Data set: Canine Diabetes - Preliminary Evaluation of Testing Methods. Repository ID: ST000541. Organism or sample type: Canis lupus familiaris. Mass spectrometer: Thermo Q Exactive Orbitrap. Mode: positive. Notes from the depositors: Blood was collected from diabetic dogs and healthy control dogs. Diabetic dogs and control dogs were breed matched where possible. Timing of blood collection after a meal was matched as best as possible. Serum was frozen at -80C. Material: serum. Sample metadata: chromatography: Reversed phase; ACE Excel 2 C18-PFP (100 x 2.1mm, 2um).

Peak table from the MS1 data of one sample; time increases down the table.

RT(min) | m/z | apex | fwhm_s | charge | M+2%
14.19 | 322.2942 | 5.2e5 | 2 | 1 | -
14.19 | 327.2496 | 3.3e5 | 3 | 1 | -
14.19 | 322.2367 | 2.3e5 | 3 | 1 | -
14.19 | 161.0956 | 1.8e5 | 2 | - | -
14.19 | 305.2676 | 2.8e5 | 3 | 1 | -
14.19 | 92.5031 | 2.6e5 | 6 | - | -
14.20 | 91.0083 | 3.1e5 | 4 | - | -
14.21 | 81.5204 | 8.4e5 | 6 | - | -
14.22 | 89.5066 | 1.0e6 | 2 | - | -
14.22 | 89.0081 | 5.6e5 | 2 | - | -
14.22 | 228.2680 | 2.1e5 | 4 | 1 | -
14.23 | 91.0083 | 3.1e5 | 2 | - | -
14.25 | 283.2623 | 1.9e5 | 3 | 1 | -
14.26 | 92.5031 | 2.6e5 | 1 | - | -
14.26 | 89.5066 | 9.8e5 | 3 | - | -
14.26 | 109.0226 | 5.5e5 | 5 | - | -
14.27 | 89.0081 | 6.0e5 | 2 | - | -
14.27 | 482.3233 | 2.1e5 | 3 | 1 | -
14.28 | 261.2417 | 2.0e5 | 3 | 1 | -
14.28 | 218.1534 | 1.1e6 | 3 | 1 | -
14.28 | 233.1893 | 9.9e5 | 3 | 1 | -
14.28 | 251.1998 | 4.5e5 | 3 | 1 | -
14.29 | 92.5032 | 2.7e5 | 2 | - | -
14.29 | 219.1737 | 5.0e5 | 3 | 1 | -
14.30 | 89.5066 | 9.5e5 | 2 | - | -
14.30 | 89.0081 | 6.3e5 | 2 | - | -
14.30 | 70.9910 | 1.9e5 | 3 | - | -
14.31 | 89.0081 | 5.5e5 | 2 | - | -
14.32 | 81.5204 | 7.9e5 | 5 | - | -
14.33 | 269.2467 | 2.3e5 | 3 | 1 | -
14.33 | 283.2623 | 2.8e5 | 3 | 1 | -
14.34 | 89.5066 | 8.9e5 | 3 | - | -
14.35 | 110.9908 | 2.1e5 | 2 | - | -
14.36 | 458.3465 | 1.9e5 | 4 | 1 | -
14.38 | 89.5066 | 9.7e5 | 1 | - | -
14.38 | 89.0081 | 5.5e5 | 3 | - | -
14.38 | 91.0084 | 3.4e5 | 4 | - | -
14.38 | 109.0225 | 6.0e5 | 4 | - | -
14.39 | 74.0600 | 3.2e5 | 14 | - | -
14.40 | 89.5066 | 9.1e5 | 1 | - | -
14.40 | 328.3200 | 1.9e5 | 3 | 1 | -
14.41 | 89.0081 | 6.2e5 | 4 | - | -
14.41 | 89.5066 | 9.2e5 | 1 | - | -
14.41 | 81.5204 | 6.6e5 | 3 | - | -
14.41 | 109.0225 | 5.7e5 | 8 | - | -
14.42 | 414.3202 | 2.5e5 | 4 | 1 | -
14.43 | 91.0082 | 3.0e5 | 1 | - | -
14.44 | 89.5066 | 8.7e5 | 1 | - | -
14.44 | 81.5204 | 7.2e5 | 2 | - | -
14.44 | 283.2623 | 5.2e5 | 2 | 1 | -
14.44 | 210.1273 | 2.1e5 | 2 | 1 | -
14.45 | 546.3520 | 2.1e5 | 4 | 1 | -
14.45 | 311.1613 | 3.2e5 | 5 | 2 | -
14.46 | 89.0081 | 6.1e5 | 2 | - | -
14.46 | 91.0084 | 3.0e5 | 4 | - | -
14.47 | 398.3247 | 2.4e5 | 3 | 1 | -
14.48 | 310.6505 | 1.7e5 | 3 | - | -
14.49 | 370.2941 | 2.7e5 | 4 | 1 | -
14.50 | 375.2495 | 1.8e5 | 3 | - | -
14.50 | 89.5066 | 9.3e5 | 1 | - | -
14.50 | 81.5204 | 6.1e5 | 5 | - | -
14.50 | 110.9908 | 2.4e5 | 5 | - | -
14.50 | 70.9910 | 1.8e5 | 6 | - | -
14.51 | 89.0081 | 5.8e5 | 3 | - | -
14.51 | 89.5066 | 8.4e5 | 1 | - | -
14.51 | 92.5031 | 3.1e5 | 1 | - | -
14.51 | 111.0529 | 2.4e5 | 2 | - | -
14.51 | 310.3094 | 2.0e5 | 2 | - | -
14.52 | 277.1791 | 6.9e5 | 2 | 1 | -
14.52 | 262.1431 | 3.2e5 | 2 | 1 | -
14.53 | 89.5066 | 8.8e5 | 1 | - | -
14.55 | 89.0081 | 5.6e5 | 2 | - | -
14.56 | 81.5204 | 5.6e5 | 4 | - | -
14.56 | 109.0225 | 4.7e5 | 3 | - | -
14.57 | 91.0083 | 2.8e5 | 2 | - | -
14.57 | 89.0081 | 5.5e5 | 2 | - | -
14.57 | 283.2623 | 4.3e5 | 2 | 1 | -
14.58 | 163.0750 | 6.3e5 | 6 | 1 | -
14.58 | 343.1530 | 3.0e5 | 2 | 1 | -
14.58 | 360.1795 | 2.4e5 | 2 | 1 | -
14.59 | 365.1347 | 4.0e5 | 6 | 1 | -
14.59 | 70.9910 | 1.8e5 | 3 | - | -
14.59 | 89.5066 | 8.1e5 | 2 | - | -
14.59 | 92.5031 | 2.8e5 | 9 | - | -
14.60 | 109.0225 | 4.9e5 | 4 | - | -
14.60 | 110.9899 | 2.7e5 | 2 | - | -
14.60 | 526.4303 | 2.6e5 | 5 | - | -
14.61 | 81.5204 | 4.0e5 | 2 | - | -
14.62 | 111.0381 | 5.5e5 | 7 | - | -
14.62 | 321.1647 | 2.2e5 | 4 | 1 | -
14.63 | 89.5066 | 6.7e5 | 1 | - | -
14.63 | 332.6724 | 6.0e5 | 4 | 2 | -
14.63 | 302.1751 | 3.3e5 | 4 | 2 | -
14.63 | 91.0083 | 2.6e5 | 1 | - | -
14.63 | 546.3518 | 1.4e6 | 5 | 1 | -
14.63 | 104.1068 | 6.8e5 | 4 | 1 | -
14.63 | 312.1590 | 6.4e5 | 4 | 2 | -
14.63 | 310.1615 | 5.7e5 | 4 | 2 | -
14.63 | 320.1666 | 4.7e5 | 4 | 2 | -
14.63 | 309.6627 | 3.5e5 | 4 | - | -
14.64 | 332.1761 | 4.9e5 | 4 | - | -
14.64 | 89.0081 | 4.8e5 | 3 | - | -
14.64 | 552.3292 | 3.6e5 | 3 | 2 | -
14.64 | 424.3622 | 2.4e5 | 3 | 1 | -
14.65 | 90.5258 | 4.8e5 | 16 | - | -
14.66 | 89.5065 | 7.3e5 | 2 | - | -
14.66 | 110.9885 | 2.5e5 | 6 | - | -
14.68 | 89.0080 | 4.9e5 | 1 | - | -
14.69 | 482.4041 | 5.4e5 | 5 | 1 | 6
14.69 | 91.0083 | 3.2e5 | 3 | - | -
14.69 | 89.5066 | 7.1e5 | 2 | - | -
14.70 | 89.0081 | 5.3e5 | 4 | - | -
14.70 | 110.9894 | 2.7e5 | 8 | - | -
14.70 | 91.0082 | 2.6e5 | 1 | - | -
14.71 | 205.0855 | 9.8e5 | 2 | 1 | -
14.71 | 109.0225 | 4.4e5 | 6 | - | -
14.71 | 313.1425 | 4.3e5 | 2 | 1 | -
14.71 | 230.5798 | 2.0e5 | 2 | 2 | -
14.71 | 209.0690 | 3.0e5 | 2 | 2 | -
14.71 | 703.5719 | 2.0e5 | 132 | - | -
14.72 | 229.5823 | 4.1e5 | 2 | - | -
14.72 | 85.0760 | 2.5e5 | 1 | - | -
14.72 | 550.3853 | 2.5e5 | 4 | 1 | -
14.73 | 380.3360 | 4.3e5 | 3 | 1 | -
14.73 | 385.2913 | 1.9e5 | 2 | 1 | -
14.74 | 228.2316 | 2.3e5 | 5 | 1 | -
14.74 | 81.5204 | 4.1e5 | 7 | - | -
14.74 | 91.0083 | 3.2e5 | 4 | - | -
14.75 | 74.0600 | 3.4e5 | 22 | - | -
14.76 | 85.0759 | 5.0e5 | 1 | - | -
14.76 | 443.3333 | 3.3e5 | 6 | 1 | -
14.76 | 438.3779 | 7.8e5 | 7 | 1 | -
14.79 | 92.5031 | 2.8e5 | 6 | - | -
14.80 | 109.0225 | 4.2e5 | 3 | - | -
14.80 | 89.5066 | 7.6e5 | 7 | - | -
14.80 | 70.9910 | 1.8e5 | 4 | - | -
14.80 | 91.0084 | 3.1e5 | 4 | - | -
14.81 | 89.0081 | 5.3e5 | 3 | - | -
14.81 | 336.3097 | 5.8e5 | 3 | 1 | -
14.81 | 463.1296 | 5.4e5 | 2 | 1 | 27
14.81 | 445.1190 | 5.2e5 | 3 | 1 | 26
14.81 | 341.2653 | 3.3e5 | 2 | - | -
14.81 | 319.2832 | 3.0e5 | 2 | 1 | -
14.81 | 485.1114 | 2.9e5 | 2 | 1 | 28
14.82 | 480.1562 | 4.4e5 | 2 | 1 | 26
14.83 | 89.0081 | 4.5e5 | 2 | - | -
14.84 | 394.3518 | 1.1e6 | 6 | 1 | 5
14.84 | 399.3070 | 5.3e5 | 4 | 1 | -
14.84 | 377.3251 | 3.5e5 | 6 | - | -
14.84 | 286.3097 | 3.4e5 | 4 | 1 | -
14.84 | 103.0501 | 2.6e5 | 299 | - | -
14.84 | 70.9910 | 1.7e5 | 3 | - | -
14.85 | 81.5204 | 3.9e5 | 6 | - | -
14.85 | 109.0225 | 4.1e5 | 2 | - | -
14.87 | 424.3410 | 4.7e5 | 3 | 1 | 7
14.87 | 81.5204 | 3.6e5 | 2 | - | -
14.87 | 110.9899 | 2.8e5 | 8 | - | -
14.87 | 89.5066 | 7.1e5 | 1 | - | -
14.87 | 92.5031 | 3.0e5 | 7 | - | -
14.87 | 85.0760 | 1.9e5 | 1 | - | -
14.88 | 109.0225 | 3.8e5 | 2 | - | -
14.90 | 89.5066 | 6.4e5 | 2 | - | -
14.91 | 91.0084 | 3.2e5 | 5 | - | -
14.91 | 81.5204 | 3.4e5 | 2 | - | -
14.91 | 275.2573 | 2.0e5 | 3 | 1 | -
14.92 | 355.2807 | 4.8e5 | 7 | 1 | -
14.92 | 109.0224 | 3.8e5 | 14 | - | -
14.93 | 71.0852 | 2.0e5 | 1 | - | -
14.93 | 350.3255 | 9.6e5 | 6 | 1 | -
14.93 | 333.2987 | 3.9e5 | 6 | 1 | -
14.93 | 70.9910 | 1.9e5 | 5 | - | -
14.94 | 574.5756 | 2.1e5 | 3 | - | -
14.94 | 256.2994 | 3.2e5 | 4 | - | -
14.94 | 89.5066 | 6.7e5 | 2 | - | -
14.94 | 304.2982 | 2.5e5 | 3 | - | -
14.95 | 111.0385 | 7.4e5 | 7 | - | -
14.95 | 111.0508 | 2.8e5 | 24 | - | -
14.95 | 120.0254 | 9.7e5 | 7 | - | -
14.95 | 89.0081 | 5.7e5 | 2 | - | -
14.95 | 90.5258 | 4.5e5 | 4 | - | -
14.95 | 299.2563 | 3.0e5 | 2 | - | -
14.95 | 81.5204 | 3.8e5 | 2 | - | -
14.95 | 84.0575 | 2.2e5 | 4 | - | -
14.95 | 121.0231 | 4.3e5 | 7 | - | -
14.95 | 71.0853 | 4.1e5 | 2 | - | -
14.96 | 84.0637 | 1.3e6 | 12 | 1 | -
14.96 | 420.7475 | 2.1e5 | 68 | - | -
14.96 | 277.1697 | 1.8e5 | 2 | - | -
14.97 | 91.0084 | 3.2e5 | 4 | - | -
14.97 | 97.0760 | 3.1e5 | 262 | - | -
14.97 | 110.0230 | 3.2e5 | 4 | - | -
14.98 | 113.0706 | 1.8e5 | 1 | - | -
14.98 | 81.5203 | 3.3e5 | 1 | - | -
14.98 | 74.0600 | 2.8e5 | 1 | - | -
14.98 | 242.1884 | 4.9e5 | 2 | 1 | -
14.99 | 91.0083 | 3.9e5 | 1 | - | -
15.00 | 89.0081 | 4.8e5 | 2 | - | -
15.00 | 81.5203 | 3.1e5 | 1 | - | -
15.00 | 92.5031 | 2.6e5 | 3 | - | -
15.01 | 84.0574 | 1.9e5 | 1 | - | -
